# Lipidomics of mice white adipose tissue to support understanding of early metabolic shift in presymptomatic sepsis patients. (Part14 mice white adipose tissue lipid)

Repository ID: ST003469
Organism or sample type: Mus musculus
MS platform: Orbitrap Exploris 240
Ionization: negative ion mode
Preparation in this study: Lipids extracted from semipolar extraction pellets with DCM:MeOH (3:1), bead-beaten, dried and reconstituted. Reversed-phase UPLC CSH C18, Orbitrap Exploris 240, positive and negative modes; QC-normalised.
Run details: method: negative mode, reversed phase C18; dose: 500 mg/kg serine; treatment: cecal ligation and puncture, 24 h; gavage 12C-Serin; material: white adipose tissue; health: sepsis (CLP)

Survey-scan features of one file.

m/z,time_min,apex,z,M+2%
1420.245,14.21,8.9e5,1,-
1406.184,14.21,8.3e5,1,31
744.140,14.21,7.9e5,-,-
1189.238,14.21,5.2e5,1,78
1101.187,14.21,2.6e5,1,-
1269.229,14.21,2.6e5,-,-
1145.095,14.21,2.0e5,-,-
878.215,14.21,1.3e5,-,-
1434.216,14.21,1.3e5,-,-
1465.192,14.21,1.2e5,-,-
671.099,14.21,1.2e5,-,-
1071.169,14.21,1.2e5,-,-
1011.201,14.21,1.2e5,-,-
1193.099,14.21,1.2e5,-,-
240.059,14.22,1.0e6,1,-
743.139,14.22,1.0e6,-,-
203.087,14.22,9.7e5,-,-
1347.324,14.22,7.0e5,1,-
1026.251,14.22,6.7e5,1,55
1025.251,14.22,6.4e5,-,-
745.138,14.22,6.3e5,1,23
1354.192,14.22,5.6e5,1,80
1100.271,14.22,4.5e5,1,33
1322.534,14.22,4.2e5,1,-
298.047,14.22,4.0e5,-,-
203.074,14.22,3.5e5,-,-
1321.535,14.22,3.0e5,-,-
790.145,14.22,3.0e5,1,-
1438.163,14.22,2.7e5,1,87
1336.303,14.22,2.6e5,-,-
1293.226,14.22,2.6e5,1,-
789.144,14.22,2.6e5,-,-
299.044,14.22,2.6e5,-,-
1296.225,14.22,2.5e5,-,-
1239.145,14.22,1.9e5,-,-
507.121,14.22,1.8e5,-,-
1449.207,14.22,1.7e5,-,-
729.177,14.22,1.7e5,1,-
201.071,14.22,1.5e5,-,-
1489.229,14.22,1.5e5,1,-
803.196,14.22,1.5e5,-,-
241.056,14.23,8.6e5,-,-
1099.272,14.23,3.5e5,-,-
1435.314,14.23,2.4e5,1,85
952.234,14.23,2.3e5,1,47
951.233,14.23,2.0e5,-,-
1335.304,14.23,1.8e5,-,-
1129.265,14.23,1.6e5,-,-
1433.318,14.23,1.6e5,1,-
877.142,14.23,1.5e5,-,-
1366.211,14.23,1.5e5,-,-
1377.250,14.23,1.3e5,-,-
1173.291,14.23,1.3e5,-,-
1475.121,14.23,1.2e5,-,-
1132.263,14.23,1.2e5,-,-
1471.225,14.23,1.2e5,-,-
678.604,14.25,7.7e5,1,-
1461.199,14.25,2.9e5,1,78
1337.275,14.25,2.4e5,-,-
877.214,14.25,1.4e5,-,-
927.677,14.26,9.6e5,1,12
995.665,14.26,3.7e5,-,-
849.662,14.26,2.0e5,-,-
668.575,14.26,1.7e5,-,-
1442.172,14.26,1.3e5,-,-
1353.311,14.26,1.2e5,1,-
1063.653,14.27,1.7e5,-,-
1130.265,14.27,1.5e5,1,-
1371.164,14.28,2.3e5,-,-
917.649,14.28,1.3e5,-,-
493.242,14.28,1.2e5,-,-
1287.191,14.28,1.2e5,-,-
1251.216,14.29,6.5e5,1,-
685.543,14.29,4.7e5,1,-
766.401,14.29,4.1e5,1,65
756.372,14.29,3.2e5,1,94
1162.163,14.29,2.3e5,-,-
757.505,14.29,1.9e5,-,-
760.368,14.29,1.4e5,-,-
1283.194,14.29,1.2e5,-,-
684.546,14.29,1.2e5,-,-
1247.219,14.30,1.1e6,1,-
1363.210,14.30,4.5e5,-,-
872.683,14.30,3.3e5,1,-
1357.187,14.30,3.0e5,1,-
893.155,14.30,2.8e5,-,-
894.156,14.30,2.6e5,1,64
1313.195,14.30,1.7e5,1,36
1430.120,14.30,1.5e5,1,-
1428.113,14.30,1.5e5,-,-
803.105,14.30,1.3e5,1,53
1327.196,14.31,2.2e5,1,55
1415.146,14.31,1.8e5,1,-
1292.261,14.31,1.6e5,-,-
969.192,14.31,1.6e5,1,-
1326.196,14.31,1.5e5,-,-
1143.207,14.31,1.5e5,1,83
1276.212,14.32,8.2e5,1,-
1257.287,14.32,7.7e5,1,-
1286.243,14.32,2.8e5,1,105
